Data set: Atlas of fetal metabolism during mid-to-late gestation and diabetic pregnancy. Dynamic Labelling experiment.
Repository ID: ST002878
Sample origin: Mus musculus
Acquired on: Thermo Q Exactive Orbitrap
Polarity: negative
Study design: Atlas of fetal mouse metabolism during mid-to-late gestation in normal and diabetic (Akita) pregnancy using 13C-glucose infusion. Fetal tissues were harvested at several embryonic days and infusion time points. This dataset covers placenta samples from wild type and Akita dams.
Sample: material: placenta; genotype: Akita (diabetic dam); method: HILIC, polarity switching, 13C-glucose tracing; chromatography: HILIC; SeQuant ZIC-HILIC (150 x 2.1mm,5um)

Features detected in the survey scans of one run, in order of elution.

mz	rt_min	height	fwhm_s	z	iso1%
131.0811	6.02	1.6e5	13	-	-
202.0821	6.02	7.6e4	13	-	-
290.0672	6.02	6.8e4	19	-	-
224.9982	6.02	6.3e4	19	-	-
320.0909	6.02	4.4e4	13	-	-
150.0658	6.02	3.5e4	129	-	-
77.9682	6.02	2.8e4	250	-	-
166.0603	6.02	2.7e4	22	-	-
122.0344	6.02	2.6e4	75	-	-
330.0596	6.02	2.4e4	13	-	-
181.0080	6.02	2.2e4	16	-	-
190.0344	6.07	1.4e5	44	-	-
265.0295	6.07	1.1e5	16	-	-
259.1037	6.07	1.1e5	16	-	-
218.0771	6.07	1.0e5	13	-	-
101.0188	6.07	8.4e4	13	-	-
347.0243	6.07	8.3e4	22	-	-
349.0503	6.07	8.1e4	16	-	-
343.1131	6.07	6.0e4	13	-	-
72.9916	6.07	4.0e4	38	-	-
101.0282	6.07	3.9e4	16	-	-
88.0025	6.07	3.5e4	25	-	-
148.0318	6.07	2.1e4	16	-	-
130.0131	6.07	1.7e4	23	-	-
198.9990	6.07	1.6e4	19	-	-
327.1582	6.12	1.9e5	19	-	-
196.0730	6.12	1.5e5	16	-	-
116.0338	6.12	1.5e5	19	-	-
283.0286	6.12	1.0e5	13	-	-
150.0157	6.12	9.7e4	19	-	-
161.0553	6.12	9.5e4	16	-	-
280.1029	6.12	9.0e4	16	-	-
113.0230	6.12	6.7e4	19	-	-
206.0293	6.12	6.6e4	22	-	-
160.0600	6.12	4.9e4	16	-	-
198.0701	6.12	4.6e4	13	-	-
215.0312	6.12	4.4e4	13	-	-
158.9814	6.12	4.4e4	19	-	-
137.0343	6.12	3.9e4	32	-	-
123.9006	6.12	3.9e4	25	-	-
347.1012	6.12	3.8e4	12	-	-
668.3201	6.12	3.3e4	13	-	-
241.0108	6.12	3.3e4	13	-	-
256.0486	6.12	3.2e4	22	-	-
164.0703	6.12	3.1e4	45	-	-
218.1023	6.12	2.7e4	22	-	-
200.9795	6.12	2.7e4	13	-	-
146.0443	6.12	2.5e4	19	-	-
346.0538	6.12	2.3e4	13	-	-
137.0569	6.17	1.7e5	19	-	-
220.0814	6.17	1.6e5	12	-	-
210.0373	6.17	1.6e5	12	-	-
183.0260	6.17	1.6e5	16	-	-
260.1494	6.17	1.5e5	12	-	-
217.0317	6.17	1.3e5	9	-	-
630.3066	6.17	1.3e5	12	-	-
421.2541	6.17	1.2e5	12	-	-
244.1654	6.17	1.1e5	16	-	-
386.1420	6.17	9.1e4	13	-	-
139.0361	6.17	8.5e4	16	-	-
98.0597	6.17	7.6e4	12	-	-
101.0251	6.17	7.4e4	18	-	-
381.2231	6.17	7.0e4	12	-	-
223.0576	6.17	6.7e4	16	-	-
169.0103	6.17	6.7e4	12	-	-
572.0774	6.17	6.3e4	13	-	-
100.0389	6.17	6.0e4	24	-	-
187.1075	6.17	5.7e4	16	-	-
256.0849	6.17	5.3e4	13	-	-
528.3116	6.17	5.1e4	12	-	-
161.0441	6.17	4.8e4	19	-	-
300.1191	6.17	4.3e4	16	-	-
202.0712	6.17	3.2e4	13	-	-
156.9894	6.17	3.0e4	13	-	-
310.0770	6.23	1.9e5	12	-	-
383.0985	6.23	1.3e5	15	-	-
101.0263	6.23	1.2e5	16	-	-
178.1070	6.23	6.5e4	12	-	-
236.0763	6.23	5.8e4	22	-	-
128.0700	6.28	1.5e5	15	-	-
207.9884	6.28	1.1e5	15	-	-
435.1712	6.28	8.1e4	21	-	-
162.9563	6.28	7.9e4	106	-	-
235.1693	6.28	4.1e4	309	-	-
215.0548	6.28	3.8e4	28	-	-
162.0657	6.32	4.0e4	44	-	-
81.9514	6.38	1.7e5	12	-	-
93.9709	6.38	1.5e5	12	-	-
80.9637	6.38	1.4e5	31	-	-
254.0329	6.38	1.2e5	15	-	-
121.9903	6.38	1.2e5	18	-	-
294.9922	6.38	1.1e5	12	-	-
145.0505	6.38	1.1e5	28	-	-
130.0397	6.38	1.1e5	28	-	-
128.0061	6.38	9.4e4	15	-	-
337.0897	6.38	5.6e4	15	-	-
228.0629	6.42	1.7e5	12	-	-
310.9954	6.42	1.3e5	15	-	-
157.0351	6.42	1.2e5	22	-	-
543.0131	6.48	1.8e5	12	-	-
403.5539	6.48	1.6e5	34	-	-
364.0917	6.48	1.0e5	10	-	-
304.0321	6.48	1.0e5	12	-	-
356.9743	6.48	1.0e5	10	-	-
808.1161	6.48	9.1e4	34	-	-
208.9845	6.48	9.0e4	38	-	-
216.0501	6.48	7.4e4	15	-	-
331.5538	6.53	8.5e4	16	-	-
137.0341	6.53	8.0e4	29	-	-
309.1082	6.53	6.9e4	29	-	-
130.0860	6.53	6.5e4	10	-	-
110.0709	6.53	5.1e4	29	-	-
80.0103	6.53	4.8e4	189	-	-
278.0010	6.53	4.5e4	13	-	-
114.9348	6.53	3.5e4	65	-	-
286.1034	6.53	2.6e4	16	-	-
213.0765	6.53	2.3e4	19	-	-
112.9865	6.59	1.8e5	16	-	-
278.9975	6.59	1.6e5	16	-	-
189.0028	6.59	1.6e5	16	-	-
72.9917	6.59	1.0e5	16	-	-
307.1136	6.59	1.0e5	10	-	-
194.9897	6.59	7.8e4	13	-	-
201.0198	6.59	7.0e4	13	-	-
123.9007	6.59	4.4e4	29	-	-
132.8662	6.59	4.2e4	16	-	-
161.0078	6.59	3.4e4	13	-	-
187.0709	6.59	3.3e4	29	-	-
134.8633	6.59	3.1e4	19	-	-
146.0706	6.59	2.7e4	16	-	-
185.1169	6.59	2.3e4	32	-	-
154.9583	6.59	2.1e4	32	-	-
137.9391	6.59	1.8e4	13	-	-
241.0107	6.64	1.9e5	13	-	-
367.0502	6.64	1.4e5	16	-	-
253.0010	6.64	1.2e5	16	-	-
471.0687	6.64	1.1e5	10	-	-
396.1131	6.64	1.0e5	38	-	-
234.9903	6.64	9.0e4	19	-	-
270.0643	6.64	8.3e4	16	-	-
174.9969	6.64	6.0e4	13	-	-
385.0609	6.64	5.8e4	13	-	-
202.0719	6.64	2.7e4	16	-	-
126.0545	6.64	2.6e4	26	-	-
241.2162	6.64	2.5e4	29	-	-
160.0503	6.64	2.3e4	16	-	-
312.1711	6.64	1.8e4	29	-	-
390.0183	6.70	1.8e5	19	-	-
78.9571	6.70	1.1e5	10	-	-
228.9307	6.70	5.8e4	13	-	-
253.0554	6.70	4.7e4	22	-	-
140.9768	6.70	4.5e4	29	-	-
188.9378	6.70	4.3e4	13	-	-
206.0456	6.70	4.1e4	32	-	-
543.0594	6.70	3.8e4	25	-	-
78.9556	6.70	3.7e4	34	-	-
152.0704	6.70	1.7e4	13	-	-
153.0267	6.75	1.8e5	19	-	-
159.0284	6.75	1.1e5	19	-	-
376.0999	6.75	8.9e4	16	-	-
514.1047	6.75	8.6e4	12	-	-
274.1765	6.75	8.4e4	19	-	-
183.0398	6.75	7.8e4	9	-	-
95.0236	6.75	7.7e4	16	-	-
517.1751	6.75	3.9e4	16	-	-
207.0350	6.80	1.7e5	12	-	-
128.0531	6.80	1.7e5	15	-	-
101.0705	6.80	1.6e5	15	-	-
149.0440	6.80	1.6e5	16	-	-
292.0577	6.80	1.5e5	12	-	-
275.0529	6.80	1.4e5	12	-	-
335.0939	6.80	1.4e5	12	-	-
336.1666	6.80	1.2e5	19	-	-
196.0273	6.80	1.0e5	12	-	-
107.0236	6.80	9.7e4	34	-	-
311.1084	6.80	8.8e4	12	-	-
319.0773	6.80	8.7e4	12	-	-
203.0191	6.80	7.3e4	9	-	-
150.0157	6.80	6.6e4	15	-	-
319.0256	6.80	6.5e4	12	-	-
97.0393	6.80	5.6e4	31	-	-
356.1485	6.80	5.4e4	12	-	-
193.0342	6.80	4.5e4	22	-	-
408.0099	6.80	4.4e4	21	-	-
173.0444	6.80	4.3e4	50	-	-
787.1137	6.80	4.1e4	15	-	-
221.0654	6.80	3.7e4	16	-	-
200.0553	6.80	3.1e4	27	-	-
156.0651	6.80	2.6e4	118	-	-
362.0767	6.80	2.1e4	23	-	-
84.0077	6.80	1.9e4	29	-	-
111.0437	6.80	1.9e4	29	-	-
146.0571	6.85	1.6e5	18	-	-
426.1297	6.85	8.8e4	27	-	-
353.0580	6.85	7.8e4	25	-	-
73.5666	6.85	7.1e4	15	-	-
299.0232	6.85	6.9e4	19	-	-
310.1132	6.85	6.3e4	22	-	-
842.1620	6.85	6.2e4	18	-	-
183.0164	6.85	6.0e4	15	-	-
